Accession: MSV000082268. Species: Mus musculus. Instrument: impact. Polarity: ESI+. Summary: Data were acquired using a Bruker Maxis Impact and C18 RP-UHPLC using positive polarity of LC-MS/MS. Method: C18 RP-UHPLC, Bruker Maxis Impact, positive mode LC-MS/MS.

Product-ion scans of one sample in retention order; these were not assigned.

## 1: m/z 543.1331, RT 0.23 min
543.1338 999
365.1067 901
201.9360 495
363.9868 138
366.1094 88
203.9343 71
185.9615 35
365.9891 34
202.9375 34
243.9494 31
112.8954 28
364.9870 24
296.0645 22
180.8798 21

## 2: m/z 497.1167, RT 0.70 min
136.0626 999
437.1521 164
177.0326 157
130.0517 112
293.1011 97
348.0682 86
261.1276 82
428.0362 79
137.0660 77
184.1005 48
159.0627 47
231.0458 44
335.0875 41
259.1113 39

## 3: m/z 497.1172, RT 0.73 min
136.0629 999
177.0339 186
348.0701 164
437.1558 155
293.1013 98
428.0382 87
137.0652 74
261.1277 68
142.0891 68
130.0518 66
231.0444 63
159.0605 57
184.0954 41
438.1555 40

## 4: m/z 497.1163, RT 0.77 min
136.0628 999
177.0341 209
348.0706 190
437.1516 171
261.1266 113
293.0989 90
428.0401 83
137.0646 76
231.0441 69
130.0506 68
334.1267 47
438.1566 46
335.0844 37
175.0527 36

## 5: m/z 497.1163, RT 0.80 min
136.0628 999
177.0330 209
437.1536 187
348.0695 152
293.0999 118
261.1287 101
130.0513 84
137.0651 80
428.0368 80
231.0446 77
184.0972 52
159.0606 47
335.0868 36
259.1100 35

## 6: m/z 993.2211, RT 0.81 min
566.1945 999
993.2195 457
464.1257 302
567.1977 281
646.1578 231
437.1519 179
568.1935 148
348.0715 121
306.0771 95
548.1848 79
159.0581 79
250.0946 76
647.1680 74
419.1065 71

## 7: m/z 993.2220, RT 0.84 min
566.1952 999
437.1531 321
993.2132 303
567.1968 286
464.1309 257
646.1599 174
419.1078 116
250.0949 103
177.0315 102
348.0724 95
568.1924 89
306.0782 87
517.1185 69
465.1231 62

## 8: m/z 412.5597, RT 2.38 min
136.0624 999
335.0695 144
397.0192 124
154.9465 81
136.9332 76
359.0625 70
317.0558 68
379.0683 46
129.1030 41
172.9541 40
379.0045 38
119.0370 37

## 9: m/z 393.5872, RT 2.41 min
136.0627 999
243.0884 149
341.1253 126
178.0737 68
232.0861 65
359.1355 60
216.0765 55
172.0905 52
137.0625 51
200.0837 35
229.0854 34
342.1213 32
198.1030 31
198.0672 28

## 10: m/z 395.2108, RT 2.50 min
136.0627 999
129.1042 136
243.0903 112
178.0727 111
334.0963 86
341.1273 79
84.0838 70
172.0925 68
359.1404 52

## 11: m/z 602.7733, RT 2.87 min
129.1036 999
270.1214 411
110.0728 400
371.1933 238
225.0982 190
602.7736 166
84.0832 160
353.1843 158
357.1523 156
428.1897 114
136.0773 89
130.1060 85
240.1359 82
253.0959 78

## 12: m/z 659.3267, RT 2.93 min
230.1152 999
388.1481 130
231.1178 126
459.1857 123
213.0863 107
398.2058 70
259.1031 68
129.1041 65
136.0770 59
133.0620 58
70.0683 54
199.0741 43
301.1522 43
460.1902 43

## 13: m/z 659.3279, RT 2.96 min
230.1154 999
213.0889 179
133.0630 115
231.1185 114
259.1069 114
388.1485 111
459.1907 80
136.0770 63
256.0948 49
460.1848 49
398.1980 47
370.1382 44
70.0676 44
199.0686 43

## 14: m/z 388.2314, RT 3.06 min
141.1043 999
159.1155 839
305.1649 813
169.0995 523
70.0688 517
361.2250 485
120.0827 437
110.0744 358
256.1332 320
72.0838 310
187.1121 283
338.6976 277
175.1224 253
239.1548 252

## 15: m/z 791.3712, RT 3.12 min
772.4182 999
263.0912 853
136.0783 739
562.2813 525
773.4209 462
391.1979 441
349.1644 431
148.0631 428
448.2354 410
548.2416 401
561.3195 371
245.0798 354
351.1818 311
221.0952 301

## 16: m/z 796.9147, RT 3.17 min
796.9165 999
505.2842 407
673.3752 219
459.1906 214
388.1507 148
259.1082 145
129.1060 108
294.1840 102
700.3683 96
488.2570 92
256.0975 87
506.2841 86
212.1072 83
674.3725 78

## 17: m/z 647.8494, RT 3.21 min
647.8500 999
114.0936 225
519.7965 165
257.1181 163
142.0892 126
520.2994 118
533.2797 106
316.1668 106
136.0771 91
159.1170 89
211.1451 79
245.1355 78
86.0991 77
183.1523 72

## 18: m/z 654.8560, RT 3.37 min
654.8561 999
653.3385 350
527.3074 166
114.0931 140
142.0860 124
526.8039 85
129.1074 80
257.1170 80
136.0776 69
326.1374 56
157.0973 56
120.0826 51
70.0703 47
561.3055 46

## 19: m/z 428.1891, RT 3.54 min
428.1871 999
410.1773 156
165.0961 43
104.0551 40
129.1054 35
281.1289 32
185.0921 32
120.0869 32

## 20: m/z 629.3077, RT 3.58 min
147.0786 999
146.0661 887
129.1047 793
174.0614 679
288.1055 674
234.1278 624
130.0523 567
120.0836 510
186.1270 390
260.1660 370
292.1328 319
273.1599 291
104.0555 286
136.0791 263

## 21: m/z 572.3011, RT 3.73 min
120.0838 999
129.1040 650
331.1633 326
226.1600 283
221.1289 166
226.1209 153
277.1203 147
86.1004 130
136.0776 129
84.0832 126
115.0881 122
314.1349 121
199.1099 118
234.1103 105

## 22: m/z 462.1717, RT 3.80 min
462.1718 999
444.1629 179
120.0831 150
315.1184 93
129.1046 87
445.1618 74
289.1207 46

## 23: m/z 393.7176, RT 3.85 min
120.0833 999
129.1043 490
221.1305 159
294.1838 144
121.0873 140
171.1136 119
84.0852 110
103.0567 106
181.0986 89
70.0687 70
277.1601 62
199.1098 60
130.1031 54
166.0901 53

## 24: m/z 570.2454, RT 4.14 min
570.2448 999
552.2370 129
554.2834 67
536.2676 41
553.2370 40
500.2481 39
518.2626 24
401.2874 23
524.2488 22

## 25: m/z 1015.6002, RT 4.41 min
462.2700 999
480.2812 380
463.2751 313
498.2911 211
337.2547 150
481.2829 130
464.2741 96
516.3022 83
499.2928 76
482.2791 46
338.2550 30
465.2815 26
517.3060 24
126.0239 15

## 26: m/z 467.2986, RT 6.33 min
467.3000 999
465.2845 191
437.1940 58
464.2690 41
419.1792 37

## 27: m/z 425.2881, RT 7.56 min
425.2876 999
281.1368 117
365.1946 95
355.2127 48
331.2174 46
422.2798 40

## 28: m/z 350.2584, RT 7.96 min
331.2158 999
313.2058 577
149.0123 400
131.0016 199
223.0492 198
295.1933 144
332.2204 137
112.0289 130
167.0225 90
314.2102 79
95.0893 58
231.1425 53
112.9903 47
109.1019 40

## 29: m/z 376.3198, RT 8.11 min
376.3195 999
335.1646 109
337.2043 109
333.1544 66
355.2072 47
334.1762 43

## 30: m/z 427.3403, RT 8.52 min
427.3407 999
425.3598 51
